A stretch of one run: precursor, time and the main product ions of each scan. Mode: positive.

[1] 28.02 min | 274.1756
strong (>30%): 159.068 162.055
medium (5-30%): 95.088 158.006 158.063 160.073 161.084 171.971 172.075 173.080 174.092 175.063 177.075 186.090 200.108
weak (<5%): 99.987 120.053 188.095

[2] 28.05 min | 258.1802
strong (>30%): 159.068 172.075
medium (5-30%): 80.997 112.965 120.044 145.056 160.075 173.081 175.059
weak (<5%): 92.065 136.930 137.096 146.061 153.892 183.070 186.084 187.095 214.125

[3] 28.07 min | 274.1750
strong (>30%): 159.069 172.075 186.091
medium (5-30%): 130.067 145.050 158.060 160.071 162.056 163.060 175.064 176.068 187.092 200.105 214.122 228.141 256.171
weak (<5%): 144.048 173.082

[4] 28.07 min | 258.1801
strong (>30%): 159.069 172.077
medium (5-30%): 102.885 115.058 158.054 173.078 177.173 184.075 194.999 226.089 242.051
weak (<5%): 160.073

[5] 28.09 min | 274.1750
strong (>30%): 159.068 162.057 172.077 186.091
medium (5-30%): 116.052 158.060 160.071 163.060 173.082 175.063 176.068 187.096 200.107 214.124 228.138
weak (<5%): 117.059 130.065 144.044

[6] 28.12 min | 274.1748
strong (>30%): 159.068 162.054 186.092
medium (5-30%): 120.046 130.066 145.052 158.061 160.072 163.061 169.973 172.075 173.083 175.066 200.107 214.124 256.169
weak (<5%): 103.057 116.049

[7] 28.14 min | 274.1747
strong (>30%): 159.068 162.056 186.090
medium (5-30%): 100.075 144.044 160.071 163.055 172.077 173.081 175.064 176.067 214.126 228.137
weak (<5%): 114.033 114.964 116.050 120.048 174.084

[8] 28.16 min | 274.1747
strong (>30%): 159.069 186.093
medium (5-30%): 99.988 130.069 144.046 145.049 158.061 159.098 162.057 172.076 173.084 174.095 175.063 176.021 187.098 188.072 200.105 214.125

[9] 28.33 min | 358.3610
strong (>30%): 102.092 106.087 234.084 267.139 314.341 315.349 340.360 341.359
medium (5-30%): 147.080 317.159

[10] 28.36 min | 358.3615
strong (>30%): 106.087 245.142 314.336 340.359 341.356
medium (5-30%): 273.228

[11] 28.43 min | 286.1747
strong (>30%): 159.069 184.076 198.092
medium (5-30%): 145.055 147.068 158.059 160.073 162.056 172.078 174.055 183.068 185.083 186.055 199.098 212.108 226.126 240.140 268.168

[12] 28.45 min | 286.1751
strong (>30%): 159.068 184.076 198.092
medium (5-30%): 146.060 158.061 160.076 162.055 171.069 172.077 174.057 183.068 185.083 186.056 188.072 199.096 212.108 226.123 240.139

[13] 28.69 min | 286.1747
strong (>30%): 172.077 184.075 198.091
medium (5-30%): 130.063 145.051 146.059 158.062 159.069 160.072 162.054 173.080 183.068 185.081 186.055 186.091 199.097 202.086 254.159

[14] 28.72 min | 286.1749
strong (>30%): 159.068 184.075 198.092
medium (5-30%): 144.045 146.059 158.062 160.074 162.056 171.065 174.057 175.062 183.069 185.085 186.055 186.092 188.070 212.108 240.137

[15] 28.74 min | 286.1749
strong (>30%): 159.067 172.075 184.076 198.091
medium (5-30%): 130.067 146.060 158.059 160.074 162.056 173.084 175.063 176.069 183.070 185.085 186.055 199.096 212.110 240.141

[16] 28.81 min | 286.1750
strong (>30%): 158.060 159.068 172.075 184.075 198.092 212.107
medium (5-30%): 130.068 132.045 160.075 162.055 175.063 176.071 183.069 185.083 186.054 188.073 199.097 240.139

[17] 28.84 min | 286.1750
strong (>30%): 158.061 159.068 172.078 175.063 184.076 198.092
medium (5-30%): 160.075 162.055 174.054 176.070 183.068 185.081 186.055 186.088 199.096 210.091 212.108 240.136

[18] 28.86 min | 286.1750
strong (>30%): 158.061 159.069 184.076 198.092
medium (5-30%): 130.067 132.044 162.057 172.077 175.064 183.070 185.081 186.053 186.087 188.073 199.095 212.111 226.126 269.174

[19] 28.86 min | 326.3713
strong (>30%): 184.201 186.224 187.227
medium (5-30%): 125.094 197.096 212.887

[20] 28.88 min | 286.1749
strong (>30%): 159.069 175.063 183.067 184.078 198.091
medium (5-30%): 132.046 146.059 158.061 160.075 162.055 170.063 172.077 185.082 186.057 186.095 200.072 202.089 212.108

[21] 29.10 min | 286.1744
strong (>30%): 158.061 159.068 162.055 172.077 174.055 175.064 184.077 198.093
medium (5-30%): 130.069 132.041 146.023 160.076 173.083 183.066 199.097 210.081 212.106 240.137

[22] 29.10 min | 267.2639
strong (>30%): 159.070 172.075 184.077 185.085
medium (5-30%): 98.986 131.087 133.063 154.945 158.058 168.083 170.060 173.094 174.092 183.073 186.090 198.093 199.102 243.111

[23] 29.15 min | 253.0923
strong (>30%): 179.061 207.056
medium (5-30%): 119.951 129.043 136.928 146.064 171.065 178.815 180.062 181.077 197.072 208.061 225.067
weak (<5%): 115.088 239.081

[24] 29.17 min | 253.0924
strong (>30%): 179.061 207.056
medium (5-30%): 105.069 128.051 133.915 180.063 181.077 197.073 225.068
weak (<5%): 171.057 208.060

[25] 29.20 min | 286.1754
strong (>30%): 158.060 159.068 160.074 162.056 172.077 175.063 184.076 198.090
medium (5-30%): 130.065 132.044 144.045 146.060 176.070 185.083 188.072 196.074 202.085 212.107

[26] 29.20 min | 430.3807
strong (>30%): 311.295 312.296
medium (5-30%): 125.096 133.100 158.965 159.969 162.945 184.072 201.158 214.002 243.045 260.207 286.186 311.219 313.297 355.219

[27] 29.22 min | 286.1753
strong (>30%): 158.060 159.068 160.074 162.055 172.076 175.063 184.076 185.082 198.092
medium (5-30%): 130.065 144.045 173.083 174.056 176.071 183.069 188.070 202.088 212.108

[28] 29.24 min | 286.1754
strong (>30%): 158.061 159.068 162.056 184.076 198.092
medium (5-30%): 130.068 132.045 144.045 146.061 160.073 172.077 175.064 176.070 183.068 185.082 188.072 210.094 212.108

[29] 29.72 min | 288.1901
strong (>30%): 159.069 172.077
medium (5-30%): 116.046 132.086 144.046 145.049 148.118 160.072 162.056 163.052 173.082 175.066 184.081 186.094 187.095 188.070 200.111 214.121

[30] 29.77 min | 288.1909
strong (>30%): 159.069
medium (5-30%): 160.072 162.056 172.076 175.064 186.092 214.124
weak (<5%): 120.045 130.066 144.045 158.061 163.059 173.082 187.096 200.110 242.157 270.186 271.189

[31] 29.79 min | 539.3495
strong (>30%): 270.185 272.198
medium (5-30%): 134.999 173.919 271.191 384.826
weak (<5%): 129.990 273.200

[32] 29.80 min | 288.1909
strong (>30%): 159.069
medium (5-30%): 160.072 162.056 172.077 173.082 175.063 186.092 214.123
weak (<5%): 130.065 144.045 158.060 163.059 187.096 200.108 270.188

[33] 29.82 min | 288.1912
strong (>30%): 159.069
medium (5-30%): 158.061 160.072 162.056 172.077 186.092
weak (<5%): 130.065 144.045 173.083 175.064 187.095 200.107 214.124 270.186

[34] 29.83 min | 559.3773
strong (>30%): 270.186 272.201 273.202 288.198
medium (5-30%): 126.055 158.968 260.917 271.185 289.200
weak (<5%): 274.210 290.205 294.185

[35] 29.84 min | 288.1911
strong (>30%): 159.069
medium (5-30%): 160.072 162.056 172.077 173.082 186.093
weak (<5%): 130.065 144.045 158.061 175.064 187.095 200.108 214.122 270.186

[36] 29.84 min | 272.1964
strong (>30%): 159.069 172.077
medium (5-30%): 160.073 173.083 184.077 185.083 186.092 270.187
weak (<5%): 168.083

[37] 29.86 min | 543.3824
strong (>30%): 272.202
medium (5-30%): 135.004 270.187 271.188 273.205 456.883 495.360
weak (<5%): 274.208 275.204 288.199 363.092 379.308 464.343

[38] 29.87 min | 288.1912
strong (>30%): 159.069
medium (5-30%): 160.072 162.056 172.076 186.092
weak (<5%): 144.045 158.061 163.058 173.082 175.063 187.095 200.107 214.122 270.187

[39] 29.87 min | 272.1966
strong (>30%): 159.069 172.076
medium (5-30%): 160.074 173.082 186.090
weak (<5%): 184.076 185.083 270.184

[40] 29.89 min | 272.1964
strong (>30%): 159.069 172.076
medium (5-30%): 160.073 173.082
weak (<5%): 158.059 184.075 186.091 270.183

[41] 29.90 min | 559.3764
strong (>30%): 272.201 288.196
medium (5-30%): 158.967 270.184 273.201 286.186 289.202 290.200 407.870
weak (<5%): 274.207

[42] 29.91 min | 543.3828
strong (>30%): 272.200
medium (5-30%): 158.962 197.006 240.100 270.190 273.204 274.212 288.197 372.245

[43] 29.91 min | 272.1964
strong (>30%): 159.069 172.077
medium (5-30%): 160.073 173.083 186.092
weak (<5%): 130.065 184.076

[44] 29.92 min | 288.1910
strong (>30%): 159.069
medium (5-30%): 160.072 162.056 172.076 173.082 175.063 186.092
weak (<5%): 130.066 144.045 158.062 163.058 187.096 188.070 200.106 214.122 228.139 270.186

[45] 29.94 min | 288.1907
strong (>30%): 159.068
medium (5-30%): 130.066 144.044 160.072 162.056 172.077 186.092 200.109
weak (<5%): 158.059 163.059 173.082 175.062 176.070 214.123 270.184

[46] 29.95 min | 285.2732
strong (>30%): 159.068 186.091
medium (5-30%): 144.046 158.061 162.056 172.078 173.084 175.060 184.079 214.123
weak (<5%): 93.069 106.084 135.117 159.000 200.110 228.133 270.161 270.187

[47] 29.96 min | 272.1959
strong (>30%): 159.068 172.076
medium (5-30%): 160.073 173.084 184.079 185.082 186.092
weak (<5%): 117.962 130.065 132.081 146.061 174.091 187.093 270.189

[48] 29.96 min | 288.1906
strong (>30%): 159.068 162.056
medium (5-30%): 158.062 163.056 172.076 173.082 175.064 186.091 187.094 200.110 270.181
weak (<5%): 120.049 144.045 159.095 160.074 176.071 214.125 242.157

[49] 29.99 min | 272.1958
strong (>30%): 159.069 172.076
medium (5-30%): 160.073 173.079 184.076 185.086 186.093 270.186
weak (<5%): 99.988 117.997 131.084 133.086 158.104 159.000 186.927 189.108 202.119 213.119

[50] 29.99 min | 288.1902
strong (>30%): 159.069
medium (5-30%): 116.046 122.931 130.072 158.066 160.072 162.056 163.052 172.077 173.084 175.063 176.072 186.092 200.108 207.104 214.121 228.140 270.196

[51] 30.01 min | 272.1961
strong (>30%): 159.068 172.076 184.077
medium (5-30%): 117.934 130.066 140.033 146.067 160.072 173.084 185.082 186.088 187.106 254.251 270.187

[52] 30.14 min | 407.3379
strong (>30%): 184.073
medium (5-30%): 185.078 196.069 237.243 264.270 265.269 266.270 321.137 359.260 374.255 382.120 391.269

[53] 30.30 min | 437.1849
strong (>30%): 114.024 171.031 184.070 186.082 215.068 218.982 235.055 244.010 303.125 304.122 345.824

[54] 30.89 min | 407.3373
strong (>30%): 184.073 264.267
medium (5-30%): 98.984 123.118 155.137 185.072 194.014 230.979 259.194 265.273 282.134 337.232 345.151 370.984 376.153 389.199 403.197 405.172

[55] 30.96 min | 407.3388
strong (>30%): 184.074 264.269
medium (5-30%): 99.120 104.105 134.999 147.125 183.065 185.076 186.079 209.069 265.271 337.245 338.241 341.158 344.664 390.275

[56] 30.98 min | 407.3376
strong (>30%): 184.074 264.272
medium (5-30%): 117.089 121.105 137.130 148.123 184.040 185.075 195.124 208.755 265.273 337.235 338.234 346.212 405.276

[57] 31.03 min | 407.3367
strong (>30%): 184.076 264.269
medium (5-30%): 117.095 135.036 155.016 185.075 262.244 265.274 337.240 337.298 405.256

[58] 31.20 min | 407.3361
strong (>30%): 184.074 264.269
medium (5-30%): 135.116 185.085 213.023 237.225 265.275 266.285 281.277 290.248 299.803
weak (<5%): 405.258

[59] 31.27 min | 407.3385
strong (>30%): 184.074 264.269
medium (5-30%): 125.003 165.092 184.888 230.991 265.271 327.061 391.281
weak (<5%): 185.080

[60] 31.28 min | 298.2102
strong (>30%): 159.069 172.077 173.083
medium (5-30%): 102.054 109.104 114.060 158.060 159.969 160.073 161.073 176.076 184.074 186.094 195.141 199.099 256.166 268.281 296.234

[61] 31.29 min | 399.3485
strong (>30%): 296.297
medium (5-30%): 124.999 151.068 172.963 184.076 208.210 264.267 283.257 297.295 330.179
weak (<5%): 109.101 128.962 158.962 298.299 317.286

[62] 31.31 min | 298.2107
strong (>30%): 159.069 172.076
medium (5-30%): 160.074 161.079 173.084 174.088 184.075 186.090 198.093
weak (<5%): 111.121 144.078 146.060 158.060 198.157 199.098 200.108 214.124 242.157

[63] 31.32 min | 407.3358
strong (>30%): 184.075 264.269
medium (5-30%): 134.999 183.100 185.076 186.082 191.107 238.237 259.096 262.248 265.271 266.299 277.144 288.158 310.904 369.371

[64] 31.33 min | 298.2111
strong (>30%): 159.069 172.077
medium (5-30%): 158.060 160.074 161.077 173.083 184.077 185.086 186.093 198.092 199.099
weak (<5%): 130.065 145.055 187.091 200.106 212.108 226.119 228.137

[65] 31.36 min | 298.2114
strong (>30%): 159.068 172.076
medium (5-30%): 160.074 173.082 174.088 185.082 186.091
weak (<5%): 120.044 130.066 145.052 158.060 161.074 184.077 198.093 200.109 212.105 296.205

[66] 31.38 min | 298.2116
strong (>30%): 159.069 172.076
medium (5-30%): 160.073 173.083 184.077 186.092 198.091 199.099
weak (<5%): 145.054 146.060 158.061 174.089 185.084 200.107 212.109 214.123

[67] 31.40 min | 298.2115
strong (>30%): 159.069 172.077
medium (5-30%): 158.061 160.073 173.082 186.092 198.092 199.100 200.106
weak (<5%): 130.065 161.079 174.086 184.077 185.085 187.098 213.114 214.125 228.139

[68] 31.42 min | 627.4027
strong (>30%): 314.213 315.215
medium (5-30%): 158.965 162.058 172.070 193.104 216.109 220.937 309.112 316.213

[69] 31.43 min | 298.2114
strong (>30%): 159.068 172.077
medium (5-30%): 160.074 173.083 184.077 186.093 198.091 199.098
weak (<5%): 158.062 174.086 185.081 187.097 200.108 212.112 214.126 228.136

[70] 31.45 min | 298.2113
strong (>30%): 159.068 172.076
medium (5-30%): 158.060 160.074 173.083 174.086 184.076 185.084 186.092 198.090
weak (<5%): 130.066 161.081 168.082 183.071 199.097 210.092 212.111 243.160

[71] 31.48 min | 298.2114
strong (>30%): 159.068 172.076
medium (5-30%): 158.058 160.072 173.081 183.069 186.093 198.093 199.100 200.109 296.198
weak (<5%): 146.062 161.080 174.090 184.075 185.084 210.090 212.109

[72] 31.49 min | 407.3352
strong (>30%): 184.074 264.271
medium (5-30%): 125.001 135.006 135.117 175.154 184.105 260.169 265.273 405.264

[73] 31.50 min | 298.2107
strong (>30%): 159.068 160.074 172.075
medium (5-30%): 95.084 103.057 145.050 158.059 173.083 183.071 184.078 185.079 186.089 196.078 200.109 206.166 210.092 211.100 296.202

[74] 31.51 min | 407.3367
strong (>30%): 184.074 264.271
medium (5-30%): 124.998 135.004 184.018 185.071 265.273 349.349

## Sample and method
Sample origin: Pseudomonas aeruginosa
Instrument: maXis
Study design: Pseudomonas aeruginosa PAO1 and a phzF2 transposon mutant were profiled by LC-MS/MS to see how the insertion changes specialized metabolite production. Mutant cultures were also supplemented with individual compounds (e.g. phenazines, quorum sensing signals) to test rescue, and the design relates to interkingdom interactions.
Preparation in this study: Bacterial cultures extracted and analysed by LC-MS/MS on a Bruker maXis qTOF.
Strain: PAO1
Treatment: phenazine-1-carboxamide
Genotype: wild type
Dataset: Paeruginosa PAO1 - PhzF2 metabolomics
MassIVE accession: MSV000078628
